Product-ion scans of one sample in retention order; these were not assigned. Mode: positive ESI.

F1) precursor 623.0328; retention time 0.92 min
strong (>30%): 623.032 540.007 477.989
medium (5-30%): 558.015 541.006 475.995 457.978 455.986 415.973 413.981 393.971 351.959 331.952 289.945

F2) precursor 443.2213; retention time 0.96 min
strong (>30%): 242.083 185.054
medium (5-30%): 327.161 260.110 186.088 186.047 185.017 184.076 183.076 171.079 156.013 152.061 143.042 136.076

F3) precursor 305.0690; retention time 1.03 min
strong (>30%): 286.153 271.128 258.158 151.073 133.066 105.067
medium (5-30%): 287.159 272.124 230.139 212.136 185.066 123.084 112.038 106.070

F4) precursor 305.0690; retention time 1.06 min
strong (>30%): 286.156 271.131 151.076 133.066 105.068
medium (5-30%): 286.109 272.135 258.163 212.128 161.060 155.082 149.063 112.042 106.073

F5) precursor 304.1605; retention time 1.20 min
strong (>30%): 286.152 271.131
medium (5-30%): 287.146 272.136 270.082 259.161 258.164 173.095 151.064 150.043 149.059 133.059 121.066 100.114

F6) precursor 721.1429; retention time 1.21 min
strong (>30%): 622.029
medium (5-30%): 623.037 621.921 349.041 100.113
weak (<5%): 704.255 621.856 465.181 379.167 374.117 287.130 264.140 227.035 186.072

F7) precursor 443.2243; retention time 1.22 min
strong (>30%): 242.077 185.055
medium (5-30%): 355.150 327.168 253.098 245.110 240.128 210.123 184.074 184.040 149.012 147.021 140.072
weak (<5%): 130.089

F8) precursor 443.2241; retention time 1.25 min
strong (>30%): 242.078 185.057
medium (5-30%): 355.158 327.169 243.078 241.134 241.097 240.088 224.073 185.018 184.073 143.114 143.046
weak (<5%): 136.071

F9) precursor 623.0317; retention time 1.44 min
strong (>30%): 623.031 558.018 540.007 477.989
medium (5-30%): 541.010 478.993 475.992 455.986 415.972 413.977 393.970 351.961 331.955 287.947

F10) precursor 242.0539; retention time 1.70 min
strong (>30%): 170.962 168.966
medium (5-30%): 240.098 184.099 169.969 151.126
weak (<5%): 193.137 180.104 165.096 149.060 136.087 126.047 123.086 95.046

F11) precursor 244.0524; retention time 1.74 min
strong (>30%): 170.963 168.967
medium (5-30%): 244.054 171.961 169.968 151.126 151.110 137.110 121.098 105.068
weak (<5%): 242.050 165.134 150.055 97.077

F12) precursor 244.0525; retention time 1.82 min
strong (>30%): 170.962 168.964
medium (5-30%): 244.050 242.053 171.969 169.962 154.076 151.122
weak (<5%): 211.136 181.132 166.083 141.090 139.052 121.101

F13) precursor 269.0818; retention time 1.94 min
strong (>30%): 195.064
medium (5-30%): 269.080 196.068 181.102 164.045 147.044 135.045 123.040
weak (<5%): 165.053 148.070 137.059 132.081 107.049 95.044

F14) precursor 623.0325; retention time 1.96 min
strong (>30%): 623.033 558.017 540.004 477.988
medium (5-30%): 541.011 475.991 457.983 455.985 415.972 413.975 393.969 351.961 331.955 289.944

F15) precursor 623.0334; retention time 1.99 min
strong (>30%): 623.032 558.017 540.006 477.990
medium (5-30%): 541.008 475.995 457.979 455.987 415.971 413.978 393.970 351.962 331.952 289.945

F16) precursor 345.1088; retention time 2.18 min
strong (>30%): 327.078 285.087 257.088 229.099
medium (5-30%): 328.080 315.135 283.108 258.089 257.052 251.046 233.034 215.030 152.064 139.069

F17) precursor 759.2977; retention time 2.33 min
strong (>30%): 459.151 312.120 301.149 212.103
medium (5-30%): 695.307 460.151 359.029 301.059 299.056 284.117 263.071 204.100 197.090 167.054

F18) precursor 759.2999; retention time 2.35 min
strong (>30%): 312.115 302.147 301.149
medium (5-30%): 695.299 460.161 459.148 367.166 359.035 299.050 284.122 225.044 212.103 204.099 197.095

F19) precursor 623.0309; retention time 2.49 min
strong (>30%): 623.032 558.017 540.006 477.989
medium (5-30%): 541.010 475.991 457.981 455.989 415.970 413.979 393.971 351.960 331.956 289.942

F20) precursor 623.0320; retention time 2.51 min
strong (>30%): 623.032 558.014 540.005 477.989
medium (5-30%): 541.005 475.995 457.983 455.988 415.973 413.977 393.971 351.956 331.954 289.940

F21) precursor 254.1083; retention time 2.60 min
strong (>30%): 208.112
medium (5-30%): 252.127 241.114 211.148 209.102 196.064 192.085 184.077 178.092 177.058 167.074 164.075 129.067 109.067

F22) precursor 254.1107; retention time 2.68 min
strong (>30%): 209.121 208.113 194.081
medium (5-30%): 252.182 241.108 237.109 226.122 207.092 197.130 184.060 178.083 177.056 163.054 163.036

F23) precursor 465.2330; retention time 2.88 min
strong (>30%): 184.074
medium (5-30%): 465.228 337.248 244.085 232.073 231.069 214.073 213.086 205.072 187.082 185.083 173.097 121.101 104.105

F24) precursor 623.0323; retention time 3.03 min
strong (>30%): 623.032 540.006 477.989
medium (5-30%): 558.016 541.006 475.995 457.988 455.988 415.975 413.971 393.967 351.961 331.951 289.942

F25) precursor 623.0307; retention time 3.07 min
strong (>30%): 623.031 558.018 540.006 477.989
medium (5-30%): 541.008 475.992 457.986 455.987 415.970 413.974 395.964 393.971 351.959 331.953

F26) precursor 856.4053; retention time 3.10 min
strong (>30%): 401.202
medium (5-30%): 502.246 439.198 438.195 402.205 383.183 337.148 285.124 284.125 268.128 240.132 213.086 185.092 171.079

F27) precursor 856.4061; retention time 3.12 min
strong (>30%): 401.201 284.121 213.087
medium (5-30%): 553.254 438.202 402.201 401.138 383.192 355.163 337.154 268.125 189.125 185.093 171.077

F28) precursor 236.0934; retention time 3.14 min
strong (>30%): 161.060
medium (5-30%): 191.105 163.041 162.062 133.061 105.068 103.054
weak (<5%): 234.128 220.133 147.086 135.043 121.066 120.082 107.047

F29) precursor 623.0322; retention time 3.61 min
strong (>30%): 623.032 558.019 540.006 477.991
medium (5-30%): 541.010 475.993 457.988 455.986 415.972 413.975 393.970 351.964 331.953 289.942

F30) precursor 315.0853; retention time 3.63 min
strong (>30%): 285.039
medium (5-30%): 315.085 300.063 286.040 257.042
weak (<5%): 301.064 287.045 258.044 254.112 239.093 227.092 213.061 186.094 184.071

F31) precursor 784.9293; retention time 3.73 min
strong (>30%): 480.277 463.269 462.265
medium (5-30%): 498.288 484.237 481.282 464.265 338.255 337.252
weak (<5%): 538.275 516.297 502.249 499.291 485.234

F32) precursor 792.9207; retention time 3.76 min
strong (>30%): 480.276 462.266
medium (5-30%): 554.244 518.224 500.214 498.287 481.280 464.269 463.268 337.251
weak (<5%): 516.300 499.291 338.256 319.242

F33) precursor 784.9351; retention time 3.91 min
strong (>30%): 538.280 480.278 463.269 462.266
medium (5-30%): 540.284 539.282 520.270 502.256 499.292 498.288 481.280 464.269 413.265 337.253

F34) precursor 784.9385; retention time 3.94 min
strong (>30%): 538.281 480.278 463.271 462.266
medium (5-30%): 540.285 539.284 521.272 520.270 516.295 502.260 498.285 481.278 464.269 337.250

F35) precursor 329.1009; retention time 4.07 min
strong (>30%): 299.054
medium (5-30%): 329.101 314.074 300.058 271.063
weak (<5%): 327.075 315.081 313.071 301.058 285.071 251.046 233.036 181.015 152.063

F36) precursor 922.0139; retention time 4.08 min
strong (>30%): 922.013
medium (5-30%): 480.278 463.272 462.266 337.250
weak (<5%): 789.978 516.300 498.289 481.278 465.274 464.272 338.252 319.245 208.062

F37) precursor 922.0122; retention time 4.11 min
strong (>30%): 922.012
medium (5-30%): 480.275 463.265 462.270 337.251
weak (<5%): 789.996 677.983 516.301 499.291 498.289 481.270 464.274 405.196 338.250

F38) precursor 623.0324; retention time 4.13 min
strong (>30%): 623.032 558.016 540.007 477.988
medium (5-30%): 541.012 475.995 457.986 455.987 415.968 413.976 393.970 351.962 331.955 289.944

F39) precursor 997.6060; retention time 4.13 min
strong (>30%): 480.279 463.271 462.265
medium (5-30%): 498.289 482.297 481.274 464.296 447.291 446.284 429.285 428.279 410.269 337.250 335.237

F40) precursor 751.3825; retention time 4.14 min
strong (>30%): 463.273 462.265 337.252
medium (5-30%): 481.289 480.279 464.270 338.254 319.241 227.141 208.064 184.072 158.116 126.021
weak (<5%): 498.291

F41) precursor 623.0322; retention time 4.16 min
strong (>30%): 623.033 558.018 540.006 477.990
medium (5-30%): 541.010 475.993 457.982 455.986 415.972 413.980 393.969 351.960 331.952 289.944

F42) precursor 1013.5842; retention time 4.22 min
strong (>30%): 498.287 480.277 462.267
medium (5-30%): 516.288 500.288 499.292 482.290 481.279 464.272 463.268 428.276 355.261 337.249
weak (<5%): 309.253

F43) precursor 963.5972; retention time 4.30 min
strong (>30%): 464.285 446.289
medium (5-30%): 482.290 466.288 465.290 447.292 430.293 429.281 428.278 412.283 410.267 353.246 335.235
weak (<5%): 411.270

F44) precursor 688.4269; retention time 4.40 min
strong (>30%): 184.074 144.101
medium (5-30%): 688.421 512.334 508.312 464.278 233.159 170.113 158.114 145.104 127.076 123.082 102.090 102.051

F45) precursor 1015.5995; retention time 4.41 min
strong (>30%): 464.281 462.267
medium (5-30%): 522.286 501.307 500.301 498.286 483.296 482.292 481.279 480.278 466.282 465.285 463.267 337.253

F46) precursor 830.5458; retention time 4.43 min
strong (>30%): 464.280
medium (5-30%): 500.304 482.290 466.284 465.285 339.266
weak (<5%): 501.304 483.295 467.281 354.171 340.268 321.260 215.180 126.023

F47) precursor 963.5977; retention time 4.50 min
strong (>30%): 464.282
medium (5-30%): 500.302 482.292 466.283 465.285 446.287 429.281 428.278 411.271 410.267 335.235
weak (<5%): 501.306 483.296 339.267

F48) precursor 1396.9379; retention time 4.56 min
strong (>30%): 932.629 931.626 466.314
medium (5-30%): 933.632 467.317 449.307 448.303 431.296 430.293 412.282
weak (<5%): 934.634 468.322 432.299 413.285

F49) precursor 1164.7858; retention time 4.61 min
strong (>30%): 931.625 466.314 430.293
medium (5-30%): 933.633 932.631 468.319 467.317 449.307 448.302 431.295 412.282
weak (<5%): 934.634 450.312 413.286

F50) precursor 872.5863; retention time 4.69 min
strong (>30%): 430.292 412.283
medium (5-30%): 466.317 448.304 431.295 413.286 338.254 337.250 319.236
weak (<5%): 467.319 464.284 449.309 432.302 414.290

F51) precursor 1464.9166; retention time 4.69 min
strong (>30%): 966.616 965.614 500.302 466.315 448.303
medium (5-30%): 1000.606 999.604 967.619 501.305 482.294 467.320 464.282 430.293 412.283

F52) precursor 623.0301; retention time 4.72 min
strong (>30%): 623.030 558.017 540.005 477.988
medium (5-30%): 541.006 475.992 457.982 455.986 415.970 413.977 393.967 351.960 331.953 184.072

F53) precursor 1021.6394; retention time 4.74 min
strong (>30%): 556.328 538.319 522.322 520.308 504.310 503.301 502.297
medium (5-30%): 540.332 539.322 523.325 521.313 505.315 430.294 412.284

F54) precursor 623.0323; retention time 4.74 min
strong (>30%): 623.032 558.018 540.005 477.989
medium (5-30%): 541.011 475.991 457.986 455.987 415.973 413.976 393.970 351.960 331.954 289.943

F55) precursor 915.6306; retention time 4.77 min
strong (>30%): 430.293 414.298 412.283
medium (5-30%): 466.315 449.309 448.301 433.314 432.309 431.298 415.304 413.286 339.266 337.250
weak (<5%): 338.255

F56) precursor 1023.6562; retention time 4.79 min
strong (>30%): 522.323 505.316 504.313
medium (5-30%): 558.344 541.338 540.333 524.326 523.327 506.316 466.316 430.294 412.283
weak (<5%): 448.304 379.297

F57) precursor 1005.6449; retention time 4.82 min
strong (>30%): 522.324 505.317 504.313 448.304
medium (5-30%): 540.330 523.328 506.313 449.307 430.293 379.299 373.271 355.263 309.255
weak (<5%): 337.251

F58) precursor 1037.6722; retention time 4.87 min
strong (>30%): 522.323 505.315 504.312 444.309 426.298
medium (5-30%): 540.334 523.327 506.315 481.333 480.330 462.320 445.313 427.302 337.251

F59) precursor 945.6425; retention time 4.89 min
strong (>30%): 444.309 427.302 426.298 412.283 337.252
medium (5-30%): 504.314 480.329 466.315 462.322 448.303 445.315 430.295 413.286 338.253

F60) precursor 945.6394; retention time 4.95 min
strong (>30%): 519.326 518.322 184.073
medium (5-30%): 536.331 534.319 520.331 480.327 466.315 444.309 430.294 427.304 426.298 412.283 337.251

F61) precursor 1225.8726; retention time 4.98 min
strong (>30%): 373.272 355.261
medium (5-30%): 818.586 817.582 799.572 391.283 374.275 356.265
weak (<5%): 819.590 800.576 781.562 392.284 375.279 337.254

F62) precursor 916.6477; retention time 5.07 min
strong (>30%): 432.309 414.298 412.282
medium (5-30%): 466.314 450.319 448.302 433.312 431.306 430.292 415.302 413.295 399.325 339.267 337.250

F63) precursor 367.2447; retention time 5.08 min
strong (>30%): 367.245
medium (5-30%): 365.227 337.291 199.115 195.106 184.072 177.088 149.132 147.120 145.099 133.096 131.087 119.084 109.102

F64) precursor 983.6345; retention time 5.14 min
strong (>30%): 535.319 534.316
medium (5-30%): 536.328 184.073 104.106
weak (<5%): 538.347 537.332 520.339 518.320 517.311 516.303 414.297 258.108 185.075

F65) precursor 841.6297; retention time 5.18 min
strong (>30%): 414.298 356.293
medium (5-30%): 450.319 433.313 432.310 415.302 392.313 374.302 357.296 339.268
weak (<5%): 416.306 375.306 340.269 321.257

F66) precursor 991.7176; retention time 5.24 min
strong (>30%): 508.359 506.348 490.352 473.346 472.341 470.325 454.327 452.313 414.300
medium (5-30%): 506.296 488.332 471.329 455.333 413.302

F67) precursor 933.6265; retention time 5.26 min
strong (>30%): 414.298
medium (5-30%): 466.300 450.320 433.312 432.309 430.293 415.302 412.283 339.267
weak (<5%): 467.304 451.324 416.306 413.291 396.323

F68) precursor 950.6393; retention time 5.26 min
strong (>30%): 466.300 430.294 414.299 413.287 412.283
medium (5-30%): 472.306 467.304 464.282 449.309 448.300 432.308 431.299 415.300 337.250

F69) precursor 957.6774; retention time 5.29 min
strong (>30%): 472.339 455.333 454.330 414.298
medium (5-30%): 508.361 490.352 473.344 450.319 432.307 415.303 379.298
weak (<5%): 509.367 491.353 380.300

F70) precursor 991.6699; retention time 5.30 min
strong (>30%): 508.363 473.345 472.341 454.330
medium (5-30%): 509.364 506.293 491.356 490.351 466.314 456.337 455.332 430.294 412.283 379.299

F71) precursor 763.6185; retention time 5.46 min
strong (>30%): 282.277
medium (5-30%): 415.301 414.298 300.288 283.281 184.073
weak (<5%): 432.310 395.280 339.261 301.292 264.267 252.270 211.204 185.077

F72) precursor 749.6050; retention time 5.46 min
strong (>30%): 282.278
medium (5-30%): 300.289 283.281 252.266 184.073
weak (<5%): 437.245 414.298 379.271 335.223 301.291 284.285 265.267 264.264 211.207

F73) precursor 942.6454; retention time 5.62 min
strong (>30%): 519.324 518.323 516.303 494.323 184.073
medium (5-30%): 520.326 517.310 495.323 463.275 462.265 457.232 387.288 369.277 104.107

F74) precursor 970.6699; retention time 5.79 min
strong (>30%): 520.337 184.072
medium (5-30%): 545.341 544.337 522.343 521.341 502.327 104.107
weak (<5%): 546.346 518.318 503.330 185.076

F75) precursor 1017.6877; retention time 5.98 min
strong (>30%): 522.353 496.337 184.073
medium (5-30%): 1017.688 523.357 520.338 497.340 185.077 104.107
weak (<5%): 544.333 521.344 518.322 498.342 478.328

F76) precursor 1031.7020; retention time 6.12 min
strong (>30%): 544.337 522.352 510.352 184.073 104.106
medium (5-30%): 1031.704 545.342 524.364 523.357 520.345 511.357 504.342 496.338 485.262

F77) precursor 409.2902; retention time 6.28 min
strong (>30%): 409.291 184.073
medium (5-30%): 290.215 209.114 185.072 125.000
weak (<5%): 407.363 407.323 291.198 262.251 161.133 125.070 121.100 107.083

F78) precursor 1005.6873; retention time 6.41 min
strong (>30%): 524.368
medium (5-30%): 526.376 525.373 184.073 104.107
weak (<5%): 546.349 507.362 506.358 185.076

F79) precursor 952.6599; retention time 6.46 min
strong (>30%): 546.352 487.278
medium (5-30%): 548.358 547.356 524.368 488.281 184.073 104.107
weak (<5%): 544.334 542.319 525.374 489.286 487.159 105.109

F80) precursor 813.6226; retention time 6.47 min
strong (>30%): 371.292 184.073
medium (5-30%): 372.295 339.264 209.152 185.074
weak (<5%): 389.302 373.294 321.251 235.169 215.178 203.182 195.138 189.164

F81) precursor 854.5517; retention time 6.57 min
strong (>30%): 671.485 184.073
medium (5-30%): 854.553 796.482 795.479 673.491 672.490 414.298 185.075
weak (<5%): 852.533 797.485 675.478 669.464 667.455

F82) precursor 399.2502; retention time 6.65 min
strong (>30%): 184.073
medium (5-30%): 397.283 316.001 313.183 305.208 199.071 185.079 183.113 143.010 135.086 124.999 117.070 95.087
weak (<5%): 306.208

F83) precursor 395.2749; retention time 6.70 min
strong (>30%): 395.275 184.074
medium (5-30%): 185.079 125.000
weak (<5%): 393.332 393.259 392.328 264.270 183.112 173.128 152.070 147.115 141.070 121.103

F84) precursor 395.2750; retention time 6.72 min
strong (>30%): 395.274 184.073
weak (<5%): 393.331 393.285 392.333 185.075 165.130 163.014 151.116 135.105 131.081 125.000 104.098 95.080

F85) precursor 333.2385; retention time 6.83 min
strong (>30%): 333.239
medium (5-30%): 331.254 331.212 303.239 301.205 264.270 255.199 201.172 169.102 148.097 147.119 144.098 135.109 119.086

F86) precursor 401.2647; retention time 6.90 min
strong (>30%): 399.307 184.073
medium (5-30%): 401.262 274.219 199.076 185.077 123.119
weak (<5%): 399.384 324.282 175.110 171.123 124.999 121.103 95.086

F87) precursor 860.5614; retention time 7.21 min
strong (>30%): 860.562 801.489 677.495 184.073
medium (5-30%): 858.579 803.493 802.494 800.508 799.507 679.502 678.500 676.519 675.512 659.484

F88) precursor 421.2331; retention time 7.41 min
strong (>30%): 421.227 321.143 221.056 184.073 146.982
medium (5-30%): 211.145 203.043 185.133 185.076 184.025 155.010 124.998 123.114 98.985

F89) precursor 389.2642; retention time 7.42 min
strong (>30%): 389.264
medium (5-30%): 184.074
weak (<5%): 386.375 359.157 358.164 286.184 225.149 215.177 149.133 149.025 137.062 109.102 107.085 105.066

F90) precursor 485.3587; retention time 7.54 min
strong (>30%): 485.359 184.073
medium (5-30%): 483.370
weak (<5%): 482.352 465.231 455.308 334.192 319.246 264.276 209.126 185.079 135.119 124.999 109.099

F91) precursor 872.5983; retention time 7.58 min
strong (>30%): 872.599 814.530 813.525 690.536 689.532 184.073
medium (5-30%): 815.518 691.527
weak (<5%): 816.513 811.501 692.528 687.511 185.078 146.983

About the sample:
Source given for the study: animalia
MS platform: maXis
Preparation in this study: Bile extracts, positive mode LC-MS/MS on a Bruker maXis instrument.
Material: bile
Method: positive mode LC-MS/MS, maXis
Study: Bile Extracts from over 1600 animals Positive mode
